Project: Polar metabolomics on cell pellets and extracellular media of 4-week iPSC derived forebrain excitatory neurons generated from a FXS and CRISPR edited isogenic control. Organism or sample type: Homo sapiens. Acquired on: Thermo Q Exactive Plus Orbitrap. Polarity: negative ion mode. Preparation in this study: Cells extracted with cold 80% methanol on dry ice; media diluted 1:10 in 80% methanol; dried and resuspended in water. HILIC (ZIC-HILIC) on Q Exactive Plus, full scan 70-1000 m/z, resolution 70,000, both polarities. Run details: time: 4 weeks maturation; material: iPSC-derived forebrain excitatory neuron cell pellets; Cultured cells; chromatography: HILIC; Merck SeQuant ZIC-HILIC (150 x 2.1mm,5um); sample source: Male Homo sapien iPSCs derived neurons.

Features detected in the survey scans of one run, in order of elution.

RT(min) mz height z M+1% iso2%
1.73 160.087 6.4e4 - - -
1.73 147.075 6.1e4 - - -
1.73 93.027 5.9e4 - - -
1.73 201.041 5.7e4 - - -
1.73 186.041 5.5e4 - - -
1.75 117.020 2.0e5 - - -
1.75 206.046 8.8e4 - - -
1.75 123.038 5.5e4 - - -
1.80 119.035 9.8e4 - - -
1.80 106.036 9.5e4 - - -
1.80 103.998 7.3e4 - - -
1.80 234.100 6.9e4 - - -
1.80 144.066 5.6e4 - - -
1.85 773.534 1.2e5 - - -
1.85 795.519 1.1e5 - - -
1.85 797.535 1.1e5 - - -
1.85 135.011 8.5e4 - - -
1.85 332.174 6.8e4 2 52 -
1.85 465.305 6.1e4 1 29 -
1.87 117.020 1.9e5 - - -
1.87 769.504 7.8e4 - - -
1.87 351.221 6.6e4 - - -
1.87 254.105 6.4e4 - - -
1.87 258.100 6.3e4 - - -
1.87 186.067 5.9e4 - - -
1.88 489.278 4.0e5 1 28 7
1.88 547.284 9.2e4 1 32 -
1.88 381.232 6.7e4 - - -
1.90 883.536 4.6e5 1 53 -
1.90 812.546 4.2e5 1 45 -
1.90 788.546 3.8e5 1 43 -
1.90 786.531 3.6e5 1 52 -
1.90 760.515 3.6e5 1 41 -
1.90 333.171 2.9e5 1 24 -
1.90 309.172 2.5e5 1 23 -
1.90 418.777 2.1e5 2 43 -
1.90 857.520 2.0e5 1 72 -
1.90 859.535 1.9e5 1 83 -
1.90 307.193 1.7e5 - - -
1.90 747.520 1.6e5 - - -
